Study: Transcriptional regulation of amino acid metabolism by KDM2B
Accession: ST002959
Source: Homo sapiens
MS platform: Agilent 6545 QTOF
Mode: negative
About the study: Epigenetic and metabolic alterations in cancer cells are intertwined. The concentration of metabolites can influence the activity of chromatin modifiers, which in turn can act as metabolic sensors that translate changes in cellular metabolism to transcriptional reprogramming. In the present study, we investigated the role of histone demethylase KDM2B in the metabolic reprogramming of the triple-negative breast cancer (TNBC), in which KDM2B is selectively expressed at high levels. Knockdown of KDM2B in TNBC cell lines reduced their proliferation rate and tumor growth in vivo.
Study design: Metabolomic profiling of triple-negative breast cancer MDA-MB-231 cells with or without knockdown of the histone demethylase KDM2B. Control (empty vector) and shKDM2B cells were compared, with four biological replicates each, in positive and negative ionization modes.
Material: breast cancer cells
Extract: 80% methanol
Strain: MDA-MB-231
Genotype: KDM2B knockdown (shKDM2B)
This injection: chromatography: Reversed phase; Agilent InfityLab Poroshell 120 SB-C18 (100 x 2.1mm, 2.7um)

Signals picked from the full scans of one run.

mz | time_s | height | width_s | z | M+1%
615.0068 | 916 | 6.4e4 | 7 | - | -
579.0092 | 916 | 4.9e4 | 9 | - | -
161.0445 | 916 | 4.9e4 | 4 | - | -
563.0138 | 916 | 4.8e4 | 4 | - | -
503.0148 | 916 | 4.4e4 | 10 | - | -
363.0723 | 916 | 3.8e4 | 36 | - | -
444.9925 | 916 | 3.7e4 | 3 | - | -
621.0376 | 916 | 3.7e4 | 14 | - | -
667.0216 | 916 | 3.6e4 | 13 | - | -
340.1875 | 916 | 8.6e4 | 4 | - | -
283.1916 | 916 | 7.2e4 | 5 | - | -
547.0206 | 916 | 5.9e4 | 7 | - | -
761.0610 | 916 | 3.9e4 | 3 | - | -
456.9916 | 916 | 3.8e4 | 4 | - | -
591.0085 | 916 | 3.7e4 | 7 | - | -
759.0460 | 916 | 3.5e4 | 21 | - | -
251.9687 | 917 | 4.5e4 | 122 | - | -
243.1602 | 917 | 4.3e4 | 5 | - | -
553.0121 | 917 | 4.1e4 | 33 | - | -
396.9915 | 917 | 3.7e4 | 10 | - | -
461.0051 | 917 | 3.6e4 | 24 | - | -
253.0102 | 917 | 3.4e4 | 8 | - | -
525.0178 | 917 | 5.0e4 | 19 | - | -
647.0128 | 917 | 4.4e4 | 15 | - | -
595.0419 | 917 | 4.4e4 | 3 | - | -
761.0248 | 917 | 4.4e4 | 5 | - | -
103.0230 | 918 | 8.3e4 | 3 | - | -
476.9990 | 918 | 3.8e4 | 15 | - | -
603.0275 | 918 | 3.5e4 | 8 | - | -
765.0362 | 919 | 4.5e4 | 67 | - | -
327.2176 | 919 | 4.4e4 | 7 | - | -
727.0421 | 919 | 3.4e4 | 11 | - | -
247.1701 | 919 | 4.1e4 | 5 | - | -
215.1649 | 919 | 3.7e4 | 5 | - | -
403.0018 | 920 | 4.0e4 | 29 | - | -
252.9674 | 920 | 3.7e4 | 14 | - | -
589.0110 | 920 | 3.6e4 | 15 | - | -
649.0107 | 920 | 3.5e4 | 23 | - | -
364.0682 | 920 | 4.3e4 | 116 | - | -
409.1084 | 921 | 5.3e4 | 5 | 1 | 27
415.0211 | 921 | 4.6e4 | 100 | - | -
428.9986 | 921 | 3.5e4 | 4 | - | -
250.0570 | 922 | 1.7e5 | 164 | - | -
761.0612 | 922 | 4.1e4 | 5 | - | -
545.0246 | 922 | 4.3e4 | 4 | - | -
498.2908 | 922 | 3.7e4 | 4 | 1 | 42
445.0107 | 922 | 3.4e4 | 11 | - | -
547.0208 | 923 | 4.8e4 | 21 | - | -
729.0554 | 923 | 4.5e4 | 10 | - | -
679.0602 | 923 | 4.1e4 | 8 | - | -
278.0518 | 923 | 4.0e4 | 12 | - | -
691.0208 | 923 | 3.6e4 | 23 | - | -
413.0248 | 924 | 3.9e4 | 6 | - | -
341.1792 | 924 | 2.5e5 | 5 | 1 | 17
103.0230 | 924 | 7.9e4 | 7 | - | -
713.0229 | 924 | 4.8e4 | 26 | - | -
347.0534 | 924 | 3.9e4 | 27 | - | -
611.0148 | 924 | 3.6e4 | 3 | - | -
761.0249 | 924 | 3.4e4 | 6 | - | -
413.0049 | 924 | 3.3e4 | 10 | - | -
603.0088 | 925 | 3.9e4 | 5 | - | -
509.0051 | 925 | 3.9e4 | 12 | - | -
609.0191 | 925 | 3.7e4 | 12 | - | -
547.0027 | 925 | 4.0e4 | 8 | - | -
622.9950 | 926 | 3.3e4 | 3 | - | -
563.0144 | 927 | 3.7e4 | 4 | - | -
641.0252 | 927 | 3.5e4 | 14 | - | -
729.0180 | 927 | 3.4e4 | 8 | - | -
448.3074 | 927 | 8.4e4 | 5 | 1 | 33
615.0069 | 927 | 4.0e4 | 13 | - | -
267.1602 | 929 | 6.0e4 | 3 | - | -
287.2234 | 929 | 4.8e4 | 6 | - | -
255.2331 | 929 | 4.5e4 | 15 | - | -
403.0212 | 929 | 3.7e4 | 10 | - | -
563.0352 | 929 | 3.6e4 | 6 | - | -
475.0211 | 929 | 3.5e4 | 25 | - | -
262.1815 | 930 | 6.3e4 | 4 | - | -
579.0291 | 930 | 4.5e4 | 6 | - | -
499.0210 | 930 | 3.8e4 | 8 | - | -
305.1871 | 931 | 1.4e5 | 5 | 1 | 22
807.0480 | 931 | 3.5e4 | 31 | - | -
453.2870 | 931 | 2.4e5 | 4 | 1 | 27
441.0984 | 931 | 1.8e5 | 4 | 1 | 31
407.2812 | 931 | 1.0e5 | 3 | 1 | 24
775.0415 | 932 | 4.3e4 | 58 | - | -
453.0989 | 933 | 6.7e4 | 4 | 1 | 32
293.1798 | 933 | 5.6e4 | 5 | - | -
256.1919 | 934 | 4.4e4 | 4 | - | -
571.0210 | 934 | 3.6e4 | 11 | - | -
215.1649 | 934 | 4.9e4 | 7 | - | -
783.0266 | 935 | 3.9e4 | 63 | - | -
697.0130 | 935 | 3.8e4 | 5 | - | -
729.0167 | 935 | 3.7e4 | 6 | - | -
278.0574 | 935 | 3.5e4 | 8 | - | -
299.2228 | 935 | 3.4e4 | 6 | - | -
829.0489 | 936 | 4.5e4 | 35 | - | -
355.1955 | 936 | 3.9e4 | 6 | - | -
563.0144 | 936 | 3.6e4 | 17 | - | -
485.0055 | 936 | 3.5e4 | 8 | - | -
511.0019 | 936 | 3.5e4 | 18 | - | -
584.9989 | 936 | 3.5e4 | 8 | - | -
429.0367 | 936 | 3.4e4 | 9 | - | -
661.0317 | 936 | 3.4e4 | 19 | - | -
617.0038 | 936 | 4.4e4 | 16 | - | -
451.0023 | 936 | 4.2e4 | 11 | - | -
499.0024 | 936 | 3.9e4 | 20 | - | -
791.0504 | 936 | 3.3e4 | 31 | - | -
511.0209 | 936 | 3.3e4 | 11 | - | -
357.1746 | 937 | 4.4e4 | 4 | - | -
797.0433 | 937 | 4.2e4 | 55 | - | -
565.0119 | 937 | 4.0e4 | 12 | - | -
409.0938 | 938 | 5.3e4 | 4 | - | -
745.0289 | 938 | 3.8e4 | 16 | - | -
545.0239 | 938 | 3.5e4 | 13 | - | -
374.9900 | 938 | 3.5e4 | 19 | - | -
363.0884 | 938 | 2.8e5 | 4 | - | -
102.9474 | 938 | 7.4e4 | 4 | - | -
697.0496 | 938 | 3.7e4 | 8 | - | -
495.0281 | 938 | 3.6e4 | 24 | - | -
315.2538 | 939 | 1.1e5 | 5 | 1 | 16
861.0560 | 940 | 3.3e4 | 43 | - | -
102.9553 | 941 | 8.6e4 | 5 | - | -
285.2071 | 941 | 4.9e4 | 5 | - | -
368.1826 | 941 | 4.5e4 | 4 | - | -
531.0080 | 941 | 4.3e4 | 39 | - | -
467.0145 | 941 | 3.6e4 | 5 | - | -
283.1374 | 941 | 3.5e4 | 14 | - | -
561.0368 | 941 | 3.5e4 | 14 | - | -
584.9983 | 941 | 3.4e4 | 4 | - | -
313.2386 | 941 | 1.3e5 | 6 | 1 | 22
234.1857 | 941 | 6.3e4 | 5 | - | -
779.0525 | 941 | 4.5e4 | 35 | - | -
557.0054 | 942 | 3.6e4 | 21 | - | -
287.2233 | 943 | 2.3e5 | 7 | 1 | 19
609.0190 | 944 | 4.0e4 | 9 | - | -
879.0460 | 944 | 3.8e4 | 37 | - | -
429.0176 | 944 | 3.5e4 | 5 | - | -
925.0282 | 944 | 3.4e4 | 9 | - | -
291.0660 | 944 | 1.3e5 | 6 | - | -
257.0057 | 944 | 3.5e4 | 16 | - | -
257.2123 | 946 | 5.7e4 | 5 | - | -
325.1482 | 946 | 4.5e4 | 5 | - | -
777.0343 | 946 | 3.9e4 | 34 | - | -
160.0269 | 946 | 3.3e4 | 34 | - | -
503.0153 | 947 | 3.4e4 | 19 | - | -
459.0648 | 947 | 1.5e5 | 5 | 1 | 28
681.0181 | 947 | 3.4e4 | 9 | - | -
229.1802 | 948 | 2.5e5 | 4 | 1 | 14
815.0326 | 949 | 4.4e4 | 8 | - | -
397.0111 | 949 | 3.3e4 | 8 | - | -
470.0879 | 951 | 1.4e5 | 5 | 1 | 31
235.1701 | 951 | 1.5e5 | 4 | 1 | 18
349.1801 | 951 | 4.7e4 | 4 | - | -
543.0081 | 951 | 4.1e4 | 25 | - | -
348.1845 | 951 | 3.9e4 | 3 | - | -
103.0230 | 952 | 8.9e4 | 9 | - | -
343.2130 | 952 | 4.6e4 | 7 | - | -
291.1602 | 953 | 2.5e5 | 7 | 1 | 21
315.0277 | 953 | 3.5e4 | 46 | - | -
349.0559 | 954 | 7.5e4 | 146 | - | -
847.0396 | 954 | 3.7e4 | 33 | - | -
241.1811 | 955 | 5.8e4 | 4 | - | -
545.0236 | 955 | 3.9e4 | 10 | - | -
845.0241 | 955 | 3.7e4 | 10 | - | -
525.0178 | 957 | 3.4e4 | 18 | - | -
329.2338 | 957 | 5.3e4 | 10 | - | -
146.0303 | 957 | 4.3e4 | 7 | - | -
315.2536 | 958 | 2.4e5 | 5 | 1 | 19
283.0006 | 959 | 4.3e4 | 130 | - | -
269.2126 | 960 | 3.0e5 | 5 | - | -
327.2175 | 960 | 5.1e4 | 4 | - | -
371.1724 | 960 | 4.8e4 | 6 | - | -
270.2073 | 961 | 6.6e4 | 3 | - | -
495.0284 | 961 | 4.0e4 | 51 | - | -
307.1587 | 961 | 1.5e5 | 6 | - | -
403.0210 | 961 | 3.4e4 | 14 | - | -
529.0111 | 962 | 3.4e4 | 7 | - | -
146.0109 | 962 | 4.2e4 | 91 | - | -
865.0286 | 963 | 3.7e4 | 30 | - | -
547.0210 | 963 | 3.5e4 | 16 | - | -
355.1955 | 964 | 4.5e4 | 5 | - | -
247.0281 | 965 | 2.3e5 | 186 | - | -
793.0321 | 966 | 3.4e4 | 5 | - | -
439.1192 | 967 | 1.9e5 | 5 | 1 | 25
102.9553 | 967 | 9.0e4 | 21 | - | -
311.2233 | 967 | 6.0e4 | 7 | 1 | 23
343.2491 | 968 | 3.8e4 | 11 | - | -
815.0319 | 968 | 3.4e4 | 8 | - | -
363.0722 | 969 | 4.0e4 | 41 | - | -
883.0203 | 969 | 3.6e4 | 8 | - | -
313.1579 | 970 | 8.1e4 | 6 | - | -
160.9754 | 970 | 5.0e4 | 62 | - | -
317.1869 | 970 | 1.0e5 | 4 | - | -
163.0387 | 971 | 8.2e4 | 64 | - | -
371.2437 | 971 | 7.7e4 | 4 | - | -
129.0545 | 971 | 4.5e4 | 5 | - | -
348.0597 | 971 | 4.5e4 | 132 | - | -
207.0460 | 972 | 1.1e5 | 285 | - | -
229.1807 | 972 | 5.4e4 | 5 | - | -
291.0659 | 973 | 1.7e5 | 10 | - | -
345.0614 | 973 | 5.5e4 | 204 | - | -
385.0115 | 973 | 3.5e4 | 4 | - | -
206.0495 | 974 | 1.0e5 | 66 | - | -
451.0027 | 974 | 3.8e4 | 15 | - | -
287.2233 | 974 | 1.3e5 | 6 | - | -
427.0984 | 974 | 1.3e5 | 4 | 1 | 29
313.2383 | 975 | 7.1e4 | 4 | 1 | 24
473.1044 | 975 | 4.2e4 | 3 | - | -
301.2383 | 975 | 3.4e4 | 6 | - | -
397.1387 | 976 | 9.6e4 | 7 | 1 | 28
365.1407 | 976 | 3.9e4 | 6 | - | -
277.1921 | 977 | 3.3e4 | 16 | - | -
129.0546 | 978 | 5.2e4 | 6 | - | -
269.2126 | 979 | 1.7e5 | 4 | 1 | 18
517.1289 | 979 | 6.1e4 | 5 | - | -
291.0659 | 979 | 1.7e5 | 10 | - | -
160.9754 | 979 | 4.9e4 | 30 | - | -
512.2999 | 980 | 4.1e4 | 4 | - | -
146.0109 | 983 | 3.9e4 | 9 | - | -
206.0496 | 983 | 9.8e4 | 7 | - | -
463.0015 | 985 | 3.7e4 | 5 | - | -
311.1687 | 986 | 7.8e4 | 6 | - | -
201.0220 | 986 | 4.3e4 | 134 | - | -
397.0299 | 988 | 3.7e4 | 12 | - | -
485.0053 | 988 | 3.4e4 | 32 | - | -
269.2126 | 990 | 2.2e5 | 4 | 1 | 24
279.1636 | 991 | 7.7e4 | 7 | - | -
255.1964 | 991 | 6.7e4 | 5 | - | -
483.1086 | 991 | 6.2e4 | 3 | 1 | 34
129.0197 | 991 | 4.7e4 | 8 | - | -
283.2278 | 991 | 3.4e4 | 5 | - | -
299.2227 | 991 | 2.3e5 | 4 | 1 | 14
529.0313 | 992 | 3.7e4 | 52 | - | -
170.8697 | 992 | 3.4e4 | 20 | - | -
437.2919 | 992 | 5.7e4 | 4 | 1 | 25
416.3387 | 992 | 4.5e4 | 3 | - | -
247.0281 | 993 | 2.4e5 | 23 | - | -
206.0165 | 993 | 1.1e5 | 15 | - | -
229.9157 | 993 | 3.7e4 | 14 | - | -
271.2277 | 995 | 2.2e5 | 4 | 1 | 17
343.2130 | 995 | 4.0e4 | 3 | - | -
512.2999 | 996 | 4.1e4 | 4 | - | -
285.2438 | 996 | 5.4e4 | 8 | - | -
503.1313 | 997 | 6.7e4 | 5 | 1 | 28
347.0528 | 998 | 3.3e4 | 17 | - | -
291.0659 | 1000 | 1.9e5 | 13 | - | -
411.0085 | 1000 | 3.7e4 | 55 | - | -
371.2439 | 1000 | 4.4e4 | 11 | - | -
257.1760 | 1001 | 6.1e4 | 4 | - | -
288.0340 | 1001 | 5.6e4 | 5 | - | -
129.0545 | 1003 | 4.7e4 | 11 | - | -
243.1964 | 1004 | 1.6e5 | 4 | 1 | 12
343.0009 | 1004 | 3.4e4 | 40 | - | -
269.2127 | 1004 | 2.6e5 | 4 | 1 | 18
136.9902 | 1004 | 1.1e5 | 3 | - | -
321.1745 | 1004 | 7.3e4 | 6 | - | -
271.2277 | 1006 | 2.3e5 | 5 | 1 | 18
315.2536 | 1006 | 2.2e5 | 6 | 1 | 15
170.8698 | 1007 | 4.1e4 | 12 | - | -
291.0071 | 1008 | 1.7e5 | 23 | - | -
160.9754 | 1008 | 4.6e4 | 4 | - | -
363.0723 | 1009 | 4.1e4 | 24 | - | -
403.0020 | 1009 | 3.5e4 | 13 | - | -
206.0494 | 1009 | 1.0e5 | 15 | - | -
163.0387 | 1009 | 7.5e4 | 11 | - | -
160.0267 | 1009 | 3.9e4 | 95 | - | -
545.0246 | 1011 | 3.4e4 | 25 | - | -
416.3386 | 1012 | 7.3e4 | 4 | - | -
137.0051 | 1013 | 3.4e4 | 3 | - | -
291.0659 | 1014 | 1.9e5 | 11 | - | -
191.9315 | 1014 | 3.4e4 | 79 | - | -
288.0771 | 1015 | 6.8e4 | 11 | - | -
215.0417 | 1015 | 4.1e4 | 14 | - | -
321.2101 | 1015 | 4.4e4 | 5 | - | -
283.0004 | 1015 | 3.5e4 | 7 | - | -
397.0300 | 1016 | 3.6e4 | 9 | - | -
314.1683 | 1016 | 3.5e4 | 5 | - | -
379.1565 | 1016 | 8.0e4 | 16 | - | -
285.2072 | 1016 | 4.1e4 | 5 | - | -
423.3267 | 1016 | 3.8e4 | 8 | - | -
297.2431 | 1018 | 2.5e5 | 8 | 1 | 25
413.0249 | 1018 | 3.8e4 | 39 | - | -
479.0140 | 1018 | 3.4e4 | 4 | - | -
343.2492 | 1018 | 3.3e4 | 7 | - | -
397.2271 | 1018 | 2.4e5 | 5 | 1 | 19
313.2381 | 1018 | 2.4e5 | 3 | 1 | 21
500.2778 | 1018 | 5.6e4 | 3 | - | -
128.9956 | 1019 | 5.0e4 | 18 | - | -
170.8321 | 1020 | 3.7e4 | 6 | - | -
479.0332 | 1020 | 3.4e4 | 44 | - | -
403.0019 | 1021 | 3.7e4 | 6 | - | -
337.1990 | 1021 | 3.3e4 | 4 | - | -
565.0121 | 1022 | 3.8e4 | 34 | - | -
427.0207 | 1022 | 3.5e4 | 11 | - | -
115.0386 | 1022 | 3.3e4 | 17 | - | -
161.0231 | 1023 | 4.5e4 | 16 | - | -
313.1645 | 1024 | 1.3e5 | 6 | 1 | 22
283.0003 | 1024 | 4.2e4 | 9 | - | -
499.0208 | 1024 | 3.8e4 | 24 | - | -
137.0232 | 1025 | 3.8e4 | 4 | - | -
403.0216 | 1025 | 3.5e4 | 7 | - | -
215.0090 | 1025 | 4.5e4 | 4 | - | -
201.0220 | 1025 | 4.4e4 | 59 | - | -
417.0004 | 1025 | 4.3e4 | 31 | - | -
441.2522 | 1026 | 9.8e4 | 5 | 1 | 35
421.2261 | 1026 | 1.1e5 | 6 | 1 | 22
253.0102 | 1026 | 3.4e4 | 48 | - | -
315.2536 | 1028 | 1.3e5 | 8 | 1 | 20
136.9085 | 1028 | 4.7e4 | 12 | - | -
347.0337 | 1028 | 3.3e4 | 6 | - | -
397.0301 | 1029 | 3.6e4 | 4 | - | -
443.3498 | 1030 | 9.5e4 | 5 | 1 | 34
465.2891 | 1030 | 6.2e4 | 5 | 1 | 26
485.2789 | 1031 | 4.9e4 | 5 | - | -
229.8816 | 1031 | 4.6e4 | 63 | - | -
323.1903 | 1032 | 1.4e5 | 6 | 1 | 20
547.0210 | 1032 | 3.7e4 | 88 | - | -
257.2123 | 1033 | 2.0e5 | 4 | 1 | 16
128.9956 | 1033 | 5.8e4 | 8 | - | -
170.8697 | 1033 | 4.7e4 | 24 | - | -
215.0417 | 1033 | 3.9e4 | 8 | - | -
285.2438 | 1033 | 3.4e4 | 8 | - | -
348.0594 | 1035 | 3.4e4 | 26 | - | -
161.0230 | 1036 | 4.6e4 | 14 | - | -
191.9314 | 1036 | 3.3e4 | 15 | - | -
397.0299 | 1036 | 4.1e4 | 18 | - | -
437.2915 | 1036 | 3.5e4 | 5 | - | -
215.0090 | 1037 | 4.1e4 | 5 | - | -
561.0368 | 1038 | 3.5e4 | 44 | - | -
313.0114 | 1038 | 3.5e4 | 21 | - | -
540.3309 | 1038 | 5.1e4 | 4 | - | -
413.0248 | 1038 | 5.0e4 | 82 | - | -
444.2763 | 1038 | 3.6e4 | 3 | - | -
485.0052 | 1038 | 3.3e4 | 7 | - | -
567.0274 | 1039 | 3.6e4 | 13 | - | -
265.1481 | 1040 | 5.9e4 | 7 | - | -
361.1667 | 1040 | 4.9e4 | 6 | - | -
383.3174 | 1040 | 4.9e4 | 6 | - | -
363.0280 | 1040 | 3.5e4 | 4 | - | -
339.2152 | 1041 | 8.3e4 | 4 | 1 | 19
317.2334 | 1041 | 7.9e4 | 3 | 1 | 30
137.0233 | 1041 | 4.0e4 | 9 | - | -
136.9085 | 1041 | 3.9e4 | 14 | - | -
349.0124 | 1042 | 6.2e4 | 7 | - | -
467.0146 | 1042 | 4.9e4 | 145 | - | -
403.0212 | 1042 | 4.0e4 | 18 | - | -
449.0061 | 1042 | 3.8e4 | 10 | - | -
445.0310 | 1042 | 3.7e4 | 10 | - | -
377.2523 | 1042 | 3.7e4 | 2 | - | -
493.0117 | 1042 | 3.5e4 | 50 | - | -
327.2540 | 1042 | 9.6e4 | 3 | - | -
429.2852 | 1043 | 5.0e4 | 3 | - | -
451.0028 | 1043 | 4.1e4 | 9 | - | -
335.1895 | 1044 | 5.8e4 | 6 | - | -
479.0332 | 1045 | 4.1e4 | 70 | - | -
182.8958 | 1045 | 3.6e4 | 35 | - | -
371.3167 | 1045 | 3.4e4 | 4 | - | -
321.2195 | 1046 | 3.7e4 | 5 | - | -
297.2431 | 1046 | 1.5e5 | 5 | 1 | 18
343.2491 | 1046 | 3.6e4 | 5 | - | -
367.2163 | 1047 | 9.4e4 | 6 | 1 | 16
283.2278 | 1047 | 6.9e4 | 4 | - | -
137.0232 | 1047 | 3.8e4 | 5 | - | -
172.8669 | 1047 | 3.4e4 | 31 | - | -
299.2594 | 1049 | 1.4e5 | 4 | - | -
451.3070 | 1050 | 6.2e4 | 4 | - | -
395.2554 | 1051 | 3.5e4 | 3 | - | -
540.3310 | 1051 | 1.3e5 | 5 | 1 | 28
566.3462 | 1051 | 5.1e4 | 5 | 1 | 39
451.0028 | 1051 | 4.1e4 | 5 | - | -
449.0241 | 1051 | 3.8e4 | 7 | - | -
549.0177 | 1051 | 3.4e4 | 44 | - | -
160.9753 | 1053 | 5.1e4 | 8 | - | -
393.1719 | 1054 | 7.8e4 | 11 | - | -
403.0206 | 1054 | 3.3e4 | 5 | - | -
431.2087 | 1055 | 3.8e4 | 9 | - | -
170.8322 | 1055 | 4.8e4 | 5 | - | -
433.3343 | 1055 | 4.8e4 | 9 | - | -
285.2072 | 1056 | 1.4e5 | 4 | 1 | 19
283.0217 | 1056 | 4.5e4 | 6 | - | -
312.2545 | 1057 | 7.3e4 | 4 | - | -
411.2430 | 1057 | 4.4e4 | 6 | - | -
201.0221 | 1057 | 4.2e4 | 6 | - | -
437.2915 | 1057 | 3.4e4 | 4 | - | -
299.2595 | 1058 | 2.0e5 | 5 | 1 | 20
297.2431 | 1059 | 2.1e5 | 5 | 1 | 23
559.0223 | 1059 | 3.6e4 | 5 | - | -
397.0299 | 1059 | 4.3e4 | 6 | - | -
136.9085 | 1059 | 4.1e4 | 5 | - | -
379.2164 | 1059 | 4.0e4 | 3 | - | -
403.0019 | 1060 | 4.0e4 | 39 | - | -
200.9971 | 1060 | 3.8e4 | 17 | - | -
215.0090 | 1060 | 3.8e4 | 7 | - | -
365.0239 | 1061 | 5.5e4 | 166 | - | -
495.3185 | 1062 | 4.5e4 | 78 | - | -
499.0207 | 1062 | 4.2e4 | 33 | - | -
207.0458 | 1063 | 7.8e4 | 4 | - | -
331.0226 | 1063 | 4.7e4 | 3 | - | -
343.2493 | 1063 | 3.8e4 | 12 | - | -
170.8322 | 1064 | 4.2e4 | 3 | - | -
